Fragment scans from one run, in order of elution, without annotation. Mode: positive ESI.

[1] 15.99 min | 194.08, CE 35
        mz     I(rel)
    193.79        999
    165.85         44

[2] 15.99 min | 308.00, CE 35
        mz     I(rel)
    307.72        999
    265.71         32
    289.80          8
    279.72          5

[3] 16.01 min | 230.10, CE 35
        mz     I(rel)
    229.80        999
    211.74         85
    193.85         34
    181.82         23

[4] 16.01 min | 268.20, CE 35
        mz     I(rel)
    267.82        999
    249.93         12
    250.90         10

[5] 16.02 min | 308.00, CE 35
        mz     I(rel)
    307.69        999
    265.60         32
    279.74          8

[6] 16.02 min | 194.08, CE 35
        mz     I(rel)
    193.79        999
    165.85         41

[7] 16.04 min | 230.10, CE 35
        mz     I(rel)
    229.77        999
    211.75        103
    193.88         45
    181.88         27

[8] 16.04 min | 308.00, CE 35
        mz     I(rel)
    307.73        999
    265.71         29
    289.78         10
    290.84          5

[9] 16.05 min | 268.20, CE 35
        mz     I(rel)
    267.85        999
    249.84         14
    250.85         11

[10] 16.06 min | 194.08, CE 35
        mz     I(rel)
    193.75        999
    165.74         42

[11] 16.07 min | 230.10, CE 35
        mz     I(rel)
    229.74        999
    211.78         93
    193.84         39
    181.82         23

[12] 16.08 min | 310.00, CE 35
        mz     I(rel)
    309.67        999
    267.60         31
    291.79          8

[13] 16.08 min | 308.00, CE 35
        mz     I(rel)
    307.68        999
    265.75         30
    289.76          6
    279.74          6

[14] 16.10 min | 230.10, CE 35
        mz     I(rel)
    229.74        999
    211.76         97
    193.85         38
    181.79         27
    212.75          8

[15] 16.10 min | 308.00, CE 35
        mz     I(rel)
    307.66        999
    265.67         28
    279.75          6
    289.77          5
    266.74          2
    272.80          1
    299.00          1
    271.80          1
    243.80          1
    222.91          1
    254.22          1
    255.04          1
    232.88          1
    249.07          1

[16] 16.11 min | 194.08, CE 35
        mz     I(rel)
    193.77        999
    165.87         33
    125.93          1

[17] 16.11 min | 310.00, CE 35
        mz     I(rel)
    309.69        999
    267.65         29
    281.76          7
    291.84          5

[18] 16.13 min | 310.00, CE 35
        mz     I(rel)
    309.70        999
    267.70         26
    291.74          7

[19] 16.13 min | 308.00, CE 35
        mz     I(rel)
    307.66        999
    265.67         33
    289.77          9
    279.85          6
    290.87          3
    272.26          2
    266.80          2
    248.80          1
    243.85          1
    235.83          1

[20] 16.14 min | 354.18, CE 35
        mz     I(rel)
    318.80        999
    353.82        223
    318.14        216
    230.79        169
    300.81        110
    248.60        103
    335.81         33

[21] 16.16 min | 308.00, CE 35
        mz     I(rel)
    307.69        999
    265.62         31
    289.71          7
    290.88          6

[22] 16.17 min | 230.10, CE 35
        mz     I(rel)
    229.79        999
    211.80         94
    193.89         38
    181.80         25

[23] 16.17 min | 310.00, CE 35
        mz     I(rel)
    309.61        999
    267.71         34
    281.79          7
    292.03          6
    268.73          2
    291.35          2
    273.84          2
    292.77          2
    245.76          1
    280.13          1

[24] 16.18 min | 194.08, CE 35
        mz     I(rel)
    193.77        999
    165.79         39

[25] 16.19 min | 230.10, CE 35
        mz     I(rel)
    229.76        999
    211.78         94
    193.89         35
    181.76         27

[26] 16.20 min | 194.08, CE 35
        mz     I(rel)
    193.81        999
    165.88         41

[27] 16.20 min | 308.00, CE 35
        mz     I(rel)
    307.64        999
    265.66         29
    289.88          8
    279.80          6
    290.79          4
    271.77          1
    266.80          1
    272.74          1
    249.07          1
    263.08          1
    247.75          1
    243.73          1

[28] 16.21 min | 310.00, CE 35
        mz     I(rel)
    309.68        999
    267.67         28
    291.84          5

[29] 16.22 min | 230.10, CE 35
        mz     I(rel)
    229.77        999
    211.77         94
    193.77         34
    181.81         24

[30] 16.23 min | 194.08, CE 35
        mz     I(rel)
    193.73        999
    165.82         40

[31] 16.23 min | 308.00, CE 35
        mz     I(rel)
    307.74        999
    265.64         25
    289.71          8
    279.71          5

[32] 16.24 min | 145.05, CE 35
        mz     I(rel)
    144.72        999
    126.65         20

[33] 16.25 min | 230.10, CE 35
        mz     I(rel)
    229.75        999
    211.79         88
    193.80         42
    181.70         23

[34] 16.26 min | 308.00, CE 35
        mz     I(rel)
    307.72        999
    265.72         29
    289.71          7
    279.79          5

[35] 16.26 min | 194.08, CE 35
        mz     I(rel)
    193.77        999
    165.78         38

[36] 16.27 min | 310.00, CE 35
        mz     I(rel)
    309.64        999
    267.72         32
    291.79         10
    281.88          7
    263.76          1
    292.87          1
    268.83          1
    249.87          1
    241.97          1
    246.86          1
    289.89          1
    264.82          1
    250.91          1

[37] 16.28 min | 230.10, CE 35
        mz     I(rel)
    229.79        999
    211.75         90
    193.80         39
    181.78         24

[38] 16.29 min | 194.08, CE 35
        mz     I(rel)
    193.75        999
    165.83         42
    135.83          2
    175.89          1

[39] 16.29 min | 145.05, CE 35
        mz     I(rel)
    144.79        999
    126.66         13

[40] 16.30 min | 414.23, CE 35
        mz     I(rel)
    294.60        999
    264.50        527
    396.51        451
    258.77        226
    413.89        132
    360.49         85
    162.61         82
    395.71         78
    234.52         59
    276.75         50
    281.89         38
    216.71         28
    240.77         25
    198.74         25
    258.17         25
    368.70         23

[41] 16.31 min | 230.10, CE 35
        mz     I(rel)
    229.79        999
    211.74         97
    193.90         43
    181.81         24
    212.84          6

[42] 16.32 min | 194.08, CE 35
        mz     I(rel)
    193.80        999
    165.82         44

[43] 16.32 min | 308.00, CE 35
        mz     I(rel)
    307.66        999
    265.67         29
    289.81          9
    279.71          5
    290.83          5
    298.88          2
    272.73          2
    247.83          1
    243.72          1
    222.78          1
    248.83          1
    271.85          1
    168.88          1
    259.81          1

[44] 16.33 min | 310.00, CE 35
        mz     I(rel)
    309.69        999
    267.61         32
    291.76         10
    281.82          5

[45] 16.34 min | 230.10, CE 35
        mz     I(rel)
    229.77        999
    211.70         91
    193.79         34
    181.80         20

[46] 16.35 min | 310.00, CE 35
        mz     I(rel)
    309.69        999
    267.67         26
    291.76          8

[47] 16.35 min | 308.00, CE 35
        mz     I(rel)
    307.71        999
    265.58         28
    289.88          9
    279.74          6
    290.84          5

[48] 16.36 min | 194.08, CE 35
        mz     I(rel)
    193.76        999
    165.79         44

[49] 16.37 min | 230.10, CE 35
        mz     I(rel)
    229.78        999
    211.74         99
    193.80         41
    181.81         27
    212.75          5

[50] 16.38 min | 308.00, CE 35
        mz     I(rel)
    307.66        999
    265.61         27
    289.71         10
    279.76          7
    290.77          6
    272.71          3
    262.09          1
    222.79          1
    298.81          1

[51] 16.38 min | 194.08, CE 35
        mz     I(rel)
    193.76        999
    165.85         42

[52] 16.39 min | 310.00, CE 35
        mz     I(rel)
    309.69        999
    267.70         30
    281.78          6
    291.80          6

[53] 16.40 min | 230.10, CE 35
        mz     I(rel)
    229.78        999
    211.69         89
    193.90         40
    181.79         25

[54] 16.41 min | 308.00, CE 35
        mz     I(rel)
    307.70        999
    265.78         28
    289.76          8
    290.79          5

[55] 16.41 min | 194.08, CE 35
        mz     I(rel)
    193.76        999
    165.76         44

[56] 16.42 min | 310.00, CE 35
        mz     I(rel)
    309.65        999
    267.76         28
    291.84         10
    281.77          7
    292.79          3
    267.12          2
    263.85          2
    290.78          1
    251.90          1
    282.72          1
    264.78          1
    250.01          1

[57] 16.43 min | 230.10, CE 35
        mz     I(rel)
    229.70        999
    211.79         90
    193.87         42
    181.75         30

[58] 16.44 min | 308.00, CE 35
        mz     I(rel)
    307.69        999
    265.67         28
    289.82          9
    279.76          5

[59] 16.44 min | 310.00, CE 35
        mz     I(rel)
    309.68        999
    267.68         30
    291.92         11

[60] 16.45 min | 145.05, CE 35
        mz     I(rel)
    144.73        999
    126.82         13

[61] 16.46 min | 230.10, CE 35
        mz     I(rel)
    229.76        999
    211.78        103
    193.83         42
    181.78         25

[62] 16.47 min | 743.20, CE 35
        mz     I(rel)
    302.77        999
    610.68        578
    464.67        163
    448.62         62
    596.36         56
    434.82         48
    596.99         38
    580.50         27

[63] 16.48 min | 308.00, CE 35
        mz     I(rel)
    307.71        999
    265.70         28
    290.87          6
    289.80          6
    279.82          6

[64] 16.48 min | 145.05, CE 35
        mz     I(rel)
    144.81        999
    126.71         11

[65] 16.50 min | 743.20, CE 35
        mz     I(rel)
    302.77        999
    610.59        514
    464.68        135
    596.64        102
    448.76         49
    434.71         46
    580.71         33

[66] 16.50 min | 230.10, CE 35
        mz     I(rel)
    229.78        999
    211.75        100
    193.87         34
    181.78         25

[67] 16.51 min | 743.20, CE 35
        mz     I(rel)
    302.76        999
    303.76        851
    611.75        727
    610.77        228
    465.69        168
    597.82        142
    464.76        104
    449.65         83
    581.65         71
    435.91         64
    434.77         51
    448.66         50
    596.37         45
    597.16         31
    725.79         27
    278.73         23
    724.89         20

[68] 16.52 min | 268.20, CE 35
        mz     I(rel)
    267.89        999
    250.98          8
    249.87          7

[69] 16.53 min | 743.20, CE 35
        mz     I(rel)
    302.81        999
    610.57        529
    464.71        145
    596.79         87
    448.57         64
    434.81         53
    580.83         31
    278.72         22

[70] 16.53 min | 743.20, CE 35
        mz     I(rel)
    302.74        999
    611.69        748
    303.75        739
    465.69        196
    610.66        175
    597.74        140
    464.63        116
    449.66        100
    596.83         65
    435.84         57
    448.54         47
    434.86         46
    581.77         40
    278.82         27
    477.93         22

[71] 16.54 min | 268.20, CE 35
        mz     I(rel)
    267.86        999
    249.94          8
    250.93          6

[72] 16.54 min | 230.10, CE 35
        mz     I(rel)
    229.77        999
    211.78         78
    193.81         30
    181.73         19
    212.85         10

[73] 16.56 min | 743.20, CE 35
        mz     I(rel)
    302.75        999
    610.60        536
    464.81        136
    596.60        105
    448.59         62
    434.82         53
    580.74         29

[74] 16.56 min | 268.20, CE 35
        mz     I(rel)
    267.91        999
    250.92          9
    249.94          7

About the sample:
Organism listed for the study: Solanum lycopersicum
MS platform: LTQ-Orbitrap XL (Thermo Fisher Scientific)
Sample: cultivar: Micro-Tom; dev stage: stage 1 fruit; organism: Solanum lycopersicum; tissue: fruit; ecotype: Micro-Tom
Data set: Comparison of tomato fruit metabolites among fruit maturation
